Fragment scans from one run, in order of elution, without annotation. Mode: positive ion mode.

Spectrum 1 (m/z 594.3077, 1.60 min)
strong (>30%): 546.3543 577.3708 594.3064
medium (5-30%): 184.0729 478.2599 528.3450 534.2850
weak (<5%): 449.1965

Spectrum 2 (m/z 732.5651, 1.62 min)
strong (>30%): 644.4929
medium (5-30%): 459.2792
weak (<5%): 547.3323 594.3066

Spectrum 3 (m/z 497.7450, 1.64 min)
strong (>30%): 184.0738
medium (5-30%): 104.1081 125.0002 185.0767 479.3328

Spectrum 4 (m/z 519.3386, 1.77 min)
strong (>30%): 459.2463 460.2504
medium (5-30%): 104.1067 146.9809 313.2721 314.2754

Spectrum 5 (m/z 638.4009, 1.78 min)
strong (>30%): 184.0724 460.2495 519.3229 638.3995
medium (5-30%): 459.2460

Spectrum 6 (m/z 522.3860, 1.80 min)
strong (>30%): 184.0731 504.3441
medium (5-30%): 104.1080 339.2891 520.6859
weak (<5%): 124.9997 429.3186

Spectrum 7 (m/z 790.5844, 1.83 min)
strong (>30%): 702.5339 790.5860
medium (5-30%): 503.3051 591.3572
weak (<5%): 133.0850

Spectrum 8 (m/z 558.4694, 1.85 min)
strong (>30%): 195.1220 363.3096 380.3359
medium (5-30%): 177.1113 281.2475 299.2573 317.2660 523.4347 541.4460 558.4620
weak (<5%): 133.0852 151.0955 505.4252

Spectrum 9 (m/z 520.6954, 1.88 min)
strong (>30%): 184.0731 510.3543
medium (5-30%): 492.3425

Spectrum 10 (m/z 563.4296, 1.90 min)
strong (>30%): 485.2625 544.3352
medium (5-30%): 339.2880 563.4270

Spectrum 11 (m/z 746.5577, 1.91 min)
strong (>30%): 572.3687 746.5602
medium (5-30%): 184.0723 547.3289 572.4609
weak (<5%): 133.0850 177.1114 372.2300 373.2318 554.3575 563.4258 729.5388

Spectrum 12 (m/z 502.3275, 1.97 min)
strong (>30%): 480.3444 502.3257
medium (5-30%): 443.2529
weak (<5%): 184.0732

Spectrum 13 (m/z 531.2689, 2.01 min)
strong (>30%): 482.3592
medium (5-30%): 184.0732 283.1745 482.4002
weak (<5%): 465.3792

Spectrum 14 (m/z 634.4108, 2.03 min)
strong (>30%): 184.0727 575.4109 622.4047
medium (5-30%): 303.2307 482.3572 531.3847 634.4061

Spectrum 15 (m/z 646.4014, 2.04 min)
strong (>30%): 184.0725 575.4100 622.4026 646.4053
medium (5-30%): 482.3572 531.3844 634.4047
weak (<5%): 634.4615

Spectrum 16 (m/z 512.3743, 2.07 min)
strong (>30%): 184.0726 510.3531
medium (5-30%): 124.9997 185.0758 186.0765 327.2869 492.3400 494.3472

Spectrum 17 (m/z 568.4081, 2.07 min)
strong (>30%): 510.3520 512.3585
medium (5-30%): 184.0719 492.3438 494.3505
weak (<5%): 185.0753 568.4042

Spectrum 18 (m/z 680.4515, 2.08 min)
strong (>30%): 184.0724 510.3519 512.3588 680.4451
medium (5-30%): 492.3426 494.3497 568.4006

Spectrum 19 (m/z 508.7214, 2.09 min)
strong (>30%): 284.1781 483.3633 483.4066
medium (5-30%): 104.1079 184.0728 283.1753 303.2302 433.1539 466.3839
weak (<5%): 377.0897

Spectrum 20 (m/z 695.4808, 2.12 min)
strong (>30%): 589.3271
medium (5-30%): 184.0732 531.2737 576.3311

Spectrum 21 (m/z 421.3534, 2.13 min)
strong (>30%): 133.0984 335.2957 352.3187
medium (5-30%): 131.0941 133.0846 159.1170 201.1305 201.1695 239.1466 307.2985 317.2443 352.3324 352.3632 372.2952

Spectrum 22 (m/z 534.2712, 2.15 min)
strong (>30%): 327.2006 433.1537 511.3576 526.4295
medium (5-30%): 377.0906 469.2657 475.2681 478.2149 493.3457 506.3582 509.1831 509.4027 528.3417 528.4376 534.2769
weak (<5%): 184.0713 335.1756

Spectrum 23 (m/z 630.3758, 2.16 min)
strong (>30%): 553.2533 569.2276
medium (5-30%): 433.1534 511.3578 526.4286 630.3761
weak (<5%): 534.2785

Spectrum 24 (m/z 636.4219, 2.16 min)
strong (>30%): 184.0724 553.2543 636.4213
medium (5-30%): 511.3570 569.2281
weak (<5%): 433.1512 526.4286 569.4176 630.3749

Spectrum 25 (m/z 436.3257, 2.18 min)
strong (>30%): 401.2846 434.1539
medium (5-30%): 57.0733 127.0377 148.1206 149.0215 184.0724 223.0547 224.0595 239.2370 280.1164 322.0373 378.0918 383.2755 434.1904
weak (<5%): 145.0495 244.9973 272.2067 322.0575 336.1973

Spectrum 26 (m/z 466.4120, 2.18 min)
strong (>30%): 383.2783 401.2897 434.1585 466.4063
medium (5-30%): 148.1187 184.0717 187.1609 216.1453 239.1479 239.2367 322.0324 377.0862 389.3443 403.3502 413.3423 431.3505 436.2479 436.3223 436.3517 436.3813 449.3526 449.3731

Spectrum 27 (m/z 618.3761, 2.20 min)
strong (>30%): 531.2723 531.3666 618.3771
medium (5-30%): 88.1130 397.2005 411.1803 472.2871 482.3603 482.4041

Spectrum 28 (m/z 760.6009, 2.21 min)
strong (>30%): 716.4468 716.5513
medium (5-30%): 133.0860 503.3046 547.3315 618.3747 618.4766 657.3713
weak (<5%): 177.1117 533.3812

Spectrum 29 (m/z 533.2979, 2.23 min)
strong (>30%): 471.2820 524.3699 530.3568
medium (5-30%): 184.0728 474.2666 510.3560
weak (<5%): 119.0859

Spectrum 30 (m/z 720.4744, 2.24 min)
strong (>30%): 471.2819 524.3699 530.3572 533.3388
medium (5-30%): 184.0734 474.2673 510.3559 533.2819 720.4747
weak (<5%): 473.2632

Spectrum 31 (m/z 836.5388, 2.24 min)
strong (>30%): 471.2849 524.3676 530.3578 836.5403
medium (5-30%): 184.0718 474.2661 510.3571 533.3365 653.4695 720.4757 777.4613 818.5332
weak (<5%): 533.2808

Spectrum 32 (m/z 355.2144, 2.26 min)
strong (>30%): 151.0961
medium (5-30%): 133.0848 313.2041 331.2159 333.3013 350.3271

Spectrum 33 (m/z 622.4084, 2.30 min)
strong (>30%): 371.2257 546.3503 584.4704
medium (5-30%): 184.0724 341.3031 487.2783 567.4463 622.4033
weak (<5%): 133.0854 177.1115

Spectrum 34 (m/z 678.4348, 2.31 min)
strong (>30%): 650.4351 678.4332
medium (5-30%): 184.0720 546.3502 584.4695 622.4041 653.4443 653.5389

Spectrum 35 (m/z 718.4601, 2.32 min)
strong (>30%): 184.0723 650.4352 678.4302 678.4759 718.4614
medium (5-30%): 546.3538 584.4733 622.4061 653.4420 653.5444

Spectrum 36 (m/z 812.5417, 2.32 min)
strong (>30%): 718.4619 794.5316 812.5410
medium (5-30%): 184.0726 650.4361 678.4329
weak (<5%): 718.5507

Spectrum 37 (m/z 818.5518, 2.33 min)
strong (>30%): 794.5302 812.5387
medium (5-30%): 184.0723 650.4337 718.4617 818.5508

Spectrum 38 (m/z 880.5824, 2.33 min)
strong (>30%): 794.5293 812.5388 818.5496
medium (5-30%): 184.0731 531.2714 548.2971 650.4370 718.4609 862.5583
weak (<5%): 678.4399 844.5488

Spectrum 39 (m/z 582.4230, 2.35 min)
strong (>30%): 184.0729 524.3694 531.2753 531.3614
medium (5-30%): 119.0864 133.0638 263.1287 472.2862 506.3577 582.4210

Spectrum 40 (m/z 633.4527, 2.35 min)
strong (>30%): 524.3699 633.4514
medium (5-30%): 184.0721 472.2900 531.2721 531.3624 582.4227
weak (<5%): 573.4133

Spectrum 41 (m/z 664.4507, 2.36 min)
strong (>30%): 184.0727 633.4526 664.4525
medium (5-30%): 524.3699 531.2742 531.3627
weak (<5%): 582.4225

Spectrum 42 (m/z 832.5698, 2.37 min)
strong (>30%): 810.5264 832.5665
medium (5-30%): 184.0732 633.4496 664.4529 676.4536 792.5194 814.5527
weak (<5%): 649.4363

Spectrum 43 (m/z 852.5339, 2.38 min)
strong (>30%): 810.5236 832.5643 852.5335
medium (5-30%): 184.0729 633.4526 649.4465 664.4538 676.4522 773.4343 793.4491 814.5529 834.5268
weak (<5%): 796.5394

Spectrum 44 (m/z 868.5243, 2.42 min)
strong (>30%): 662.4347 868.5275
medium (5-30%): 184.0725 524.3675 685.4595 809.4525
weak (<5%): 810.5247 850.5290

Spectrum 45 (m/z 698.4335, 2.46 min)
strong (>30%): 545.3989 698.4338
medium (5-30%): 184.0714 515.3690 540.4436 546.3535 575.4631 593.4760 610.4017 639.3523
weak (<5%): 557.4506 638.3066

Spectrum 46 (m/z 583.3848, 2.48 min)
strong (>30%): 219.1736 487.2781 525.3721 546.3514
medium (5-30%): 341.3032 583.3824
weak (<5%): 184.0723 524.3689

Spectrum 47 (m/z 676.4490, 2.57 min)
strong (>30%): 659.2866 676.4534
medium (5-30%): 184.0729

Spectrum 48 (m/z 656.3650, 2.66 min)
strong (>30%): 583.2461 639.3073
medium (5-30%): 525.1765 526.1815 527.1852 581.2390 582.2444 637.3005 638.3066

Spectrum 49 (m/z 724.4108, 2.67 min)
strong (>30%): 583.2469 639.3090 724.4074
medium (5-30%): 88.1130 394.0884 526.1790 527.1836 582.2439
weak (<5%): 337.0228 395.0914 471.1203

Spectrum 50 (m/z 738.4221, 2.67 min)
strong (>30%): 637.3010 724.4056
medium (5-30%): 102.1280 527.1813 581.2390 582.2408 583.2441 639.3070

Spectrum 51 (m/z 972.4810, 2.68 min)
strong (>30%): 581.2390 637.3000 638.3076 654.3266 972.4777
medium (5-30%): 582.2441 638.9514 639.3419 655.3339
weak (<5%): 525.1774

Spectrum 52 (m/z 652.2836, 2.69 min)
strong (>30%): 184.0726 635.2879
medium (5-30%): 637.3019
weak (<5%): 185.0764

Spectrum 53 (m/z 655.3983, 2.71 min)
strong (>30%): 581.2404 582.2429 637.3038 638.3054
medium (5-30%): 337.0234 393.0861 394.0900 470.1206 525.1788 526.1815 639.3528 639.9546 640.1508 640.3438
weak (<5%): 583.2505 636.2680 639.7448 639.7858

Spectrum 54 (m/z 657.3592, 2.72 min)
strong (>30%): 640.3128
medium (5-30%): 526.1820 581.2401 582.2443 583.2469 584.2504 637.3022 638.3060 639.3093
weak (<5%): 528.1873

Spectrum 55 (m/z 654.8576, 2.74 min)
strong (>30%): 581.2391 582.2431 637.3008 638.3049
medium (5-30%): 337.0231 393.0855 469.1161 525.1783 526.1818

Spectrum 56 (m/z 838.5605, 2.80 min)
strong (>30%): 525.1783 581.2413 637.3032 820.5440 838.5554
medium (5-30%): 184.0724 337.0226 393.0852 469.1156 802.5352

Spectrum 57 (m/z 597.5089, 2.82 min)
strong (>30%): 531.2719 576.3313
medium (5-30%): 263.1277 397.2001 411.1787 562.4901 576.3969

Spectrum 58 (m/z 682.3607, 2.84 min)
strong (>30%): 682.3616
medium (5-30%): 525.1790 581.2416 637.3041
weak (<5%): 337.0232 393.0859 469.1168

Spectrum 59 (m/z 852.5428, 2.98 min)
strong (>30%): 852.5337
medium (5-30%): 184.0721 622.4046 622.5082 669.4676 793.4567
weak (<5%): 379.2796 622.3345 834.5325

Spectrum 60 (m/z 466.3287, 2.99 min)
strong (>30%): 294.3171 466.3235
medium (5-30%): 59.0657 312.3218 431.3473 448.3196

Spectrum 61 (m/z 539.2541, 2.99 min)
strong (>30%): 531.2721
medium (5-30%): 159.0795 184.0726 263.1277 307.1163 397.2000 411.1778 466.3278 520.3784 539.2569
weak (<5%): 294.3136

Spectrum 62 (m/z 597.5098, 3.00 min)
strong (>30%): 531.2729 553.2534 589.3259
medium (5-30%): 59.0626 263.1273 397.1976 411.1814 538.3878 576.3308
weak (<5%): 539.3864 562.4885

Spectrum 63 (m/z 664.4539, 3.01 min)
strong (>30%): 581.2411 637.3038 664.4535
medium (5-30%): 184.0727 525.1786 531.2729 654.3299
weak (<5%): 553.2532 589.3260

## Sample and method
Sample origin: Homo sapiens
Material: plasma
Data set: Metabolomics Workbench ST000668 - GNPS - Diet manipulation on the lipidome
